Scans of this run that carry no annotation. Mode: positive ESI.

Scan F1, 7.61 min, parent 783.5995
ions = [(184.072, 5), (484.351, 33), (485.359, 100), (486.362, 28), (487.365, 5)]

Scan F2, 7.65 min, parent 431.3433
ions = [(123.080, 5), (135.078, 6), (151.074, 100), (152.079, 12), (165.091, 8), (166.092, 7), (177.089, 26), (178.093, 6), (189.092, 4), (191.104, 10), (192.109, 4), (203.105, 18), (217.124, 6), (371.190, 5)]

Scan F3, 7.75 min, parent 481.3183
ions = [(165.089, 100), (166.095, 11), (205.125, 10), (317.245, 8), (321.277, 31)]

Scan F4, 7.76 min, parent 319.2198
ions = [(137.095, 27), (165.089, 100), (166.092, 14), (190.100, 4), (191.106, 6)]

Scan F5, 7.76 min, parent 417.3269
ions = [(137.058, 100), (138.063, 12), (151.072, 4), (165.091, 14), (177.092, 11), (191.105, 11), (205.123, 6)]

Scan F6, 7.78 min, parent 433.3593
ions = [(123.081, 6), (137.056, 4), (151.073, 100), (152.079, 7), (177.091, 16), (191.106, 13), (205.121, 10)]

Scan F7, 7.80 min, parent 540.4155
ions = [(102.088, 5), (123.116, 21), (283.262, 52), (284.267, 8), (340.320, 100), (341.325, 17), (366.337, 11)]

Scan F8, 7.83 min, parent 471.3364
ions = [(93.071, 3), (173.098, 3), (211.057, 3), (213.087, 3), (321.277, 13), (322.275, 3), (471.343, 100)]

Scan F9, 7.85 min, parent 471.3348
ions = [(95.085, 12), (121.102, 8), (149.131, 8), (151.075, 33), (152.075, 11), (173.055, 12), (191.104, 8), (207.032, 14), (209.084, 8), (213.085, 11), (243.047, 7), (267.121, 9), (295.203, 6), (321.278, 100), (322.277, 31), (339.176, 6), (382.190, 7), (452.326, 7), (453.340, 7), (469.330, 15)]

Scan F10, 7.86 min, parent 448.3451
ions = [(151.075, 12), (152.082, 11), (164.083, 21), (165.086, 4), (189.091, 11), (190.094, 5), (191.106, 100), (192.109, 10), (203.107, 6), (430.343, 4)]

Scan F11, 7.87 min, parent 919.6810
ions = [(470.335, 21), (471.344, 100), (472.348, 29), (473.350, 4)]

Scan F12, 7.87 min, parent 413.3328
ions = [(135.077, 8), (151.074, 100), (152.083, 5), (165.090, 4), (175.071, 4), (177.089, 58), (188.082, 10), (189.091, 14), (190.099, 6), (191.106, 51), (192.111, 4), (202.096, 7), (203.108, 13), (205.121, 24), (217.123, 15)]

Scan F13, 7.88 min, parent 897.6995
ions = [(151.075, 22), (177.088, 4), (191.107, 8), (203.105, 5), (205.122, 7), (221.115, 9), (231.137, 5), (413.342, 17), (414.345, 6), (431.351, 100), (432.355, 28), (433.355, 4)]

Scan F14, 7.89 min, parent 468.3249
ions = [(95.082, 4), (107.087, 5), (111.079, 6), (111.115, 4), (123.078, 4), (123.117, 4), (135.079, 7), (135.115, 6), (151.075, 100), (151.143, 4), (152.080, 14), (175.108, 4), (177.090, 11), (177.164, 5), (191.106, 15), (191.182, 4), (201.164, 5), (203.110, 7), (205.120, 9), (213.085, 14), (214.091, 6), (217.122, 8), (221.118, 8), (225.043, 11), (227.018, 5), (231.137, 5), (243.050, 4), (310.176, 4), (321.275, 25), (365.206, 4), (371.078, 4), (389.080, 6), (431.348, 10), (451.298, 4)]

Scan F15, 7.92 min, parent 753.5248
ions = [(165.088, 9), (166.088, 4), (328.157, 7), (425.345, 8), (471.341, 9), (592.373, 8), (592.435, 100), (593.441, 44), (594.449, 10), (608.440, 4), (610.446, 13), (611.453, 13), (626.435, 6), (718.518, 5), (733.516, 4), (751.512, 4)]

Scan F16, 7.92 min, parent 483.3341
ions = [(165.092, 10), (187.075, 7), (189.166, 5), (247.240, 4), (319.261, 100), (320.265, 25), (321.272, 7), (397.272, 8), (443.349, 8), (481.361, 17)]

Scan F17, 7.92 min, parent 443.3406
ions = [(119.086, 5), (133.095, 5), (135.114, 5), (137.095, 7), (149.095, 13), (165.090, 100), (166.094, 14), (203.176, 7), (205.120, 4), (443.346, 5)]

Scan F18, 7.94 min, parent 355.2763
ions = [(85.068, 31), (95.082, 90), (97.063, 29), (109.100, 100), (119.085, 48), (123.115, 66), (133.101, 83), (137.126, 29), (147.114, 47), (149.129, 52), (150.970, 28), (157.975, 30), (160.101, 91), (163.149, 40), (175.151, 42), (177.094, 35), (281.169, 29), (282.257, 27), (283.324, 33), (353.321, 48), (353.355, 64)]

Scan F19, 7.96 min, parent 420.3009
ions = [(90.999, 6), (91.052, 9), (96.081, 6), (107.080, 8), (119.047, 11), (123.041, 10), (136.075, 100), (137.078, 10), (145.104, 6), (147.048, 9), (149.094, 6), (151.077, 5), (157.015, 7), (159.118, 5), (163.117, 7), (164.041, 5), (165.009, 7), (165.053, 52), (166.056, 5), (171.121, 8), (175.147, 6), (177.160, 5), (179.146, 5), (182.079, 45), (209.132, 5), (337.203, 8)]

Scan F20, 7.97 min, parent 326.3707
ions = [(95.084, 11), (135.036, 6), (184.204, 14), (186.221, 100), (201.127, 8), (235.892, 7)]

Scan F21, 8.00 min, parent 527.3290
ions = [(97.065, 6), (109.101, 9), (121.072, 5), (137.094, 10), (142.101, 6), (164.082, 9), (165.089, 100), (166.098, 9), (177.093, 5), (184.070, 12), (188.145, 6), (205.122, 13), (240.102, 5), (337.205, 6), (428.364, 21), (524.360, 7), (525.330, 5)]

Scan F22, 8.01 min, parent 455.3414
ions = [(91.052, 6), (118.957, 6), (119.085, 14), (121.101, 9), (133.100, 8), (135.115, 14), (137.133, 8), (145.099, 13), (147.114, 15), (151.072, 7), (159.117, 8), (161.116, 6), (163.148, 15), (165.092, 7), (171.115, 6), (173.107, 100), (174.107, 23), (175.075, 8), (175.146, 17), (177.159, 7), (187.147, 48), (189.163, 14), (190.138, 16), (190.163, 6), (191.178, 38), (201.162, 63), (202.170, 10), (203.180, 17), (213.159, 9), (215.185, 7), (217.114, 7), (230.199, 11), (241.195, 6), (247.168, 20), (261.183, 6), (437.343, 6)]

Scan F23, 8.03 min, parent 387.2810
ions = [(123.077, 5), (135.077, 4), (151.075, 38), (152.074, 4), (161.096, 5), (163.112, 4), (165.086, 4), (175.116, 11), (176.079, 6), (177.088, 14), (178.097, 5), (189.128, 4), (190.101, 6), (191.106, 100), (192.110, 7), (205.122, 13), (206.132, 4)]

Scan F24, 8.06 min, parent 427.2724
ions = [(107.085, 5), (109.099, 5), (123.073, 5), (137.096, 10), (145.096, 5), (149.097, 100), (150.101, 7), (151.008, 5), (151.072, 40), (165.089, 31), (166.105, 5), (177.095, 5), (178.162, 5), (188.146, 6), (190.094, 5), (201.163, 7), (205.122, 8), (277.214, 11), (293.174, 8), (294.183, 5), (311.188, 14), (324.322, 7), (326.304, 9), (329.199, 20), (330.201, 6)]

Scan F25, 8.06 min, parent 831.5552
ions = [(426.273, 63), (427.281, 100), (428.285, 21), (828.540, 5), (829.557, 19), (831.551, 4)]

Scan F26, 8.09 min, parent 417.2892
ions = [(107.086, 5), (119.085, 6), (137.060, 7), (137.096, 7), (145.104, 4), (150.098, 4), (164.079, 12), (165.062, 13), (165.090, 100), (165.126, 5), (166.095, 9), (173.131, 6), (187.145, 5), (245.117, 4), (357.228, 5)]

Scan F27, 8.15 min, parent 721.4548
ions = [(155.076, 50), (200.150, 49), (233.068, 44), (276.955, 47), (308.094, 72), (319.188, 46), (364.278, 100), (663.472, 47)]

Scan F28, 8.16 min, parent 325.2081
ions = [(123.085, 13), (184.203, 20), (186.220, 100), (233.895, 18), (276.896, 14)]

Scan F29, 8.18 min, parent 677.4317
ions = [(184.074, 100), (185.073, 25), (197.073, 22), (211.059, 25), (369.165, 32), (530.915, 20), (619.413, 51), (620.453, 30), (675.419, 20)]

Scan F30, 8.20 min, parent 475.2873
ions = [(81.068, 4), (251.045, 100), (252.049, 11), (307.110, 89), (308.112, 20), (363.171, 57), (364.172, 9)]

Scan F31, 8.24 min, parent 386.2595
ions = [(131.048, 5), (133.065, 4), (135.043, 100), (136.047, 11), (161.059, 7), (173.105, 11), (174.066, 4), (175.079, 6), (185.095, 5), (313.177, 11), (383.342, 12), (384.347, 10)]

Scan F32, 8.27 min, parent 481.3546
ions = [(107.084, 20), (109.099, 17), (123.043, 19), (142.987, 16), (147.081, 15), (165.089, 21), (193.089, 24), (225.086, 100), (251.017, 15), (311.246, 15), (315.224, 20), (319.257, 19), (321.271, 32), (337.203, 20), (367.295, 17), (383.332, 16), (397.308, 47), (398.312, 23), (451.353, 30), (452.350, 22), (463.358, 14), (479.241, 19), (479.310, 91), (479.347, 81)]

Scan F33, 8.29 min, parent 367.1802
ions = [(116.980, 17), (126.974, 9), (130.999, 28), (139.997, 13), (142.996, 25), (143.997, 10), (145.013, 24), (148.960, 33), (150.957, 20), (153.021, 13), (156.978, 14), (157.015, 24), (158.994, 18), (160.970, 10), (161.007, 14), (163.008, 13), (167.036, 12), (170.994, 36), (173.009, 36), (174.989, 100), (176.984, 30), (177.003, 28), (179.008, 11), (181.049, 13), (184.982, 22), (185.012, 24), (187.003, 14), (189.005, 92), (191.005, 18), (198.999, 14), (199.025, 26), (203.021, 11), (283.129, 10), (297.117, 10), (299.128, 11), (319.154, 14)]

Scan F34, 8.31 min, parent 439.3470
ions = [(93.068, 9), (95.086, 11), (105.069, 13), (107.082, 13), (109.100, 41), (119.084, 22), (121.099, 18), (123.116, 6), (131.084, 7), (133.099, 27), (135.115, 17), (137.130, 13), (147.116, 14), (149.134, 12), (159.117, 11), (161.132, 23), (163.146, 19), (167.105, 9), (173.134, 9), (175.148, 18), (177.162, 13), (187.146, 7), (189.162, 67), (190.166, 12), (191.178, 25), (192.188, 7), (201.163, 19), (203.177, 100), (204.186, 11), (205.193, 18), (215.183, 7), (217.192, 7), (227.180, 7), (231.213, 8), (249.184, 8), (437.200, 14)]

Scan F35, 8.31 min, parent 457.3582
ions = [(119.086, 7), (121.100, 14), (133.098, 10), (135.115, 8), (147.117, 10), (153.089, 5), (159.117, 5), (161.133, 4), (163.148, 8), (165.092, 6), (175.146, 5), (177.163, 6), (187.149, 4), (189.163, 28), (191.177, 58), (192.182, 9), (203.179, 100), (204.182, 17), (205.195, 8), (217.196, 6), (231.207, 5), (235.164, 4), (249.185, 17)]

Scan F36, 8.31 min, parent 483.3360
ions = [(121.064, 6), (133.104, 7), (136.112, 6), (138.092, 5), (177.115, 6), (178.064, 6), (189.053, 5), (191.178, 5), (225.088, 77), (226.090, 18), (245.148, 8), (279.229, 6), (319.261, 8), (321.272, 21), (367.292, 6), (383.324, 9), (384.350, 6), (397.306, 14), (451.354, 18), (452.357, 6), (465.338, 5), (481.364, 100), (483.342, 70)]

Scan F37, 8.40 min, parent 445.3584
ions = [(137.096, 8), (149.097, 7), (165.090, 100), (166.091, 11), (177.090, 5), (189.088, 4), (191.107, 5), (203.108, 15), (443.335, 4)]

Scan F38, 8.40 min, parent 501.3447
ions = [(95.084, 27), (159.113, 15), (171.090, 15), (189.160, 22), (216.978, 15), (499.281, 17), (499.373, 100)]

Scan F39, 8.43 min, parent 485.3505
ions = [(105.071, 29), (137.094, 35), (166.097, 61), (191.103, 31), (223.068, 38), (225.044, 45), (226.043, 32), (227.042, 55), (229.159, 30), (263.163, 29), (265.101, 32), (299.053, 31), (301.062, 75), (321.276, 100), (322.286, 34), (467.336, 37), (482.365, 92), (483.334, 83), (483.379, 66)]

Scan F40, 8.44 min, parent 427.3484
ions = [(137.095, 10), (149.093, 9), (151.074, 7), (165.091, 100), (166.093, 9), (177.091, 7), (189.091, 31), (189.124, 6), (190.091, 5), (191.105, 14), (203.106, 77), (204.108, 13), (205.123, 6), (217.119, 12), (231.138, 9), (427.352, 6)]

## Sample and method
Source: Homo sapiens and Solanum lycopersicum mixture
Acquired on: maXis
Sample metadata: material: mixture of human serum (NIST SRM 1950), human fecal extracts and tomato seedling extract; extract: 70/30 methanol/water, SPE Oasis HLB; serum percent: 25
Data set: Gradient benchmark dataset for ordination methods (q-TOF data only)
